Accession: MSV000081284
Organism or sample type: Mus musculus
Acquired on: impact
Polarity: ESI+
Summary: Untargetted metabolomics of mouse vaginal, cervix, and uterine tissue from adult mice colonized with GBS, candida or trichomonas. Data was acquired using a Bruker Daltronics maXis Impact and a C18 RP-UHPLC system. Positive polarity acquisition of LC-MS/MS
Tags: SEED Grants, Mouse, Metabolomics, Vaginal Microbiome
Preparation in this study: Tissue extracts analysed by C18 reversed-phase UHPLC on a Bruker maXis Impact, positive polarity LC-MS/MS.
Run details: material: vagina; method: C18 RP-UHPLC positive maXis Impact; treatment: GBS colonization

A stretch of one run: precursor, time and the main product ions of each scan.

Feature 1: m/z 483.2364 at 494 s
140.0677 37
142.9377 719
144.9375 81
160.9503 78
480.5536 116
481.2867 43
481.5562 55
483.2368 999

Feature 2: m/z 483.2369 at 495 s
85.0314 88
142.9379 846
144.9358 44
160.9501 59
480.5544 123
481.5462 73
483.2354 999

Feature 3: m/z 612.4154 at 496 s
200.9534 15
283.2653 22
447.2878 14
483.2426 19
612.4172 999

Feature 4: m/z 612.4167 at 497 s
117.0904 24
483.2408 15
612.4156 999

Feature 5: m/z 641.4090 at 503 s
134.0578 22
283.2644 22
311.2923 15
377.2409 11
638.3796 26
639.2618 13
639.3915 221
641.4067 999

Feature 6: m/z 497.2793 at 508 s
90.9764 53
158.9628 84
441.2166 219
442.2229 147
494.5676 999
495.5209 81
495.5695 360
497.2788 561

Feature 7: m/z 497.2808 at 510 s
90.9763 91
158.9642 127
184.0727 55
441.2070 133
494.5667 999
495.5658 336
497.2817 747

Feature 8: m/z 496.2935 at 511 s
90.9790 63
140.0678 96
158.9642 110
184.0735 45
226.9543 91
441.2164 145
494.5654 999
496.2947 881

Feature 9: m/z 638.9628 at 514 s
117.0908 525
184.0730 357
283.2603 999
311.2993 458
353.2424 607
354.2409 403
447.2930 321
635.4167 482
635.7502 529
636.0881 498
636.4061 372
637.4299 509

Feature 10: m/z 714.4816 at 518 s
184.0722 700
575.5056 256
576.5050 52
577.5255 46
714.4813 999

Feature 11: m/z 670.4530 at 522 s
184.0718 34
283.2593 38
311.2916 19
447.2939 16
667.4245 24
668.4363 13
670.4561 999

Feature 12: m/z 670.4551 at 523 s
117.0939 11
184.0704 16
283.2632 21
311.2528 17
311.2931 15
312.2981 9
447.2930 11
505.3409 15
563.3711 10
621.4196 11
667.4225 22
670.4557 999

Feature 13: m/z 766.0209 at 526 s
164.0098 32
184.0722 999
185.0776 75
186.0777 29
226.9516 27
577.5160 48
578.5243 30
625.5208 32
627.5344 33
707.5001 22
709.5128 24
762.5983 43
763.6009 39
766.0175 328

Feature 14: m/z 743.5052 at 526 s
86.0969 29
120.9656 27
164.0074 25
184.0725 999
185.0756 55
601.5163 137
602.5121 33
603.5345 58
605.4886 23
605.5525 45
682.4911 22
703.4665 47
743.5052 320

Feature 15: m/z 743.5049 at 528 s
164.0083 31
184.0722 999
185.0752 54
601.5176 156
602.5228 64
603.5324 47
604.5335 24
605.5425 51
682.4766 22
703.4711 70
704.4708 23
743.5048 423

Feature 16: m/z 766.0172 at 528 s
124.9991 29
146.9828 51
164.0091 31
184.0719 999
185.0753 66
226.9512 31
577.5159 82
578.5164 52
625.5212 28
626.5128 22
627.5269 30
709.5116 33
762.5938 45
763.5994 25
766.0189 290

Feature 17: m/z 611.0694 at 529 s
200.9506 85
608.0416 50
611.0695 999

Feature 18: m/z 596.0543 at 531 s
104.1083 75
184.0725 514
411.3874 48
594.4521 278
596.0599 999

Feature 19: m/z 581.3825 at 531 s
184.0731 81
226.9540 63
578.6934 45
581.3802 999

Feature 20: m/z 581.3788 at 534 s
184.0728 121
331.2063 45
581.3793 999

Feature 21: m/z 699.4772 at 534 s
117.0916 15
124.9989 22
184.0721 255
226.9517 49
265.2515 26
279.2659 27
311.2546 22
311.2922 65
312.2949 26
313.2717 32
339.2881 87
340.2910 17
563.3721 15
665.4415 14
674.4539 22
674.7763 23
697.4644 16
699.4768 999

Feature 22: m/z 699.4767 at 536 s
117.0912 10
157.1191 13
175.1321 12
184.0719 85
233.1739 12
279.2689 11
283.2603 14
311.2560 29
311.2914 50
312.2953 19
313.2752 11
329.2399 12
339.2854 27
447.2890 24
505.3285 12
696.6422 10
699.4752 999

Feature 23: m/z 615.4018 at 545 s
255.2335 69
447.2836 94
557.3582 77
615.4031 999

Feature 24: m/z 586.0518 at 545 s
226.9520 48
346.7825 36
545.3655 41
558.0097 60
586.0511 999

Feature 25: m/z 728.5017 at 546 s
95.0864 38
117.0894 33
146.9799 99
184.0718 822
305.2803 27
320.8612 33
337.2704 96
339.2867 321
340.2895 89
361.2727 78
362.2740 69
390.2741 41
447.2864 24
523.4678 47
524.4692 36
542.4889 35
545.4445 33
546.4598 25
585.5215 57
586.5115 27
587.5373 28
668.4916 50
669.4415 49
670.4491 28
725.4422 40
725.5139 73
726.5053 31
728.4966 999

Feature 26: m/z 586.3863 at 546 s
558.0077 88
586.3862 999

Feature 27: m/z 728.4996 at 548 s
95.0874 14
109.1014 14
146.9806 64
149.1305 15
184.0720 355
185.0764 20
337.2768 47
339.2872 152
340.2888 34
361.2697 41
362.2723 24
364.2585 13
390.2735 16
505.3362 18
523.4662 31
524.4731 12
544.5035 15
545.4521 29
585.5175 24
586.5240 16
587.5463 14
668.4887 20
669.4449 36
670.4416 17
725.5063 18
726.1638 14
726.5121 15
728.4971 999

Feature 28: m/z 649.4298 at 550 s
175.1309 48
184.0756 83
226.9484 58
649.4266 999

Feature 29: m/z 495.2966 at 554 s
90.9774 17
158.9630 38
184.0739 18
184.8903 15
226.9478 40
492.5452 31
495.2961 999

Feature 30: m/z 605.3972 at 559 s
86.0979 31
104.1066 217
125.0005 36
184.0713 999
185.0789 23
200.9515 26
258.1127 30
425.3919 36
590.4471 65
591.4523 26
601.4477 21
602.4559 68
603.4705 26
605.3976 553
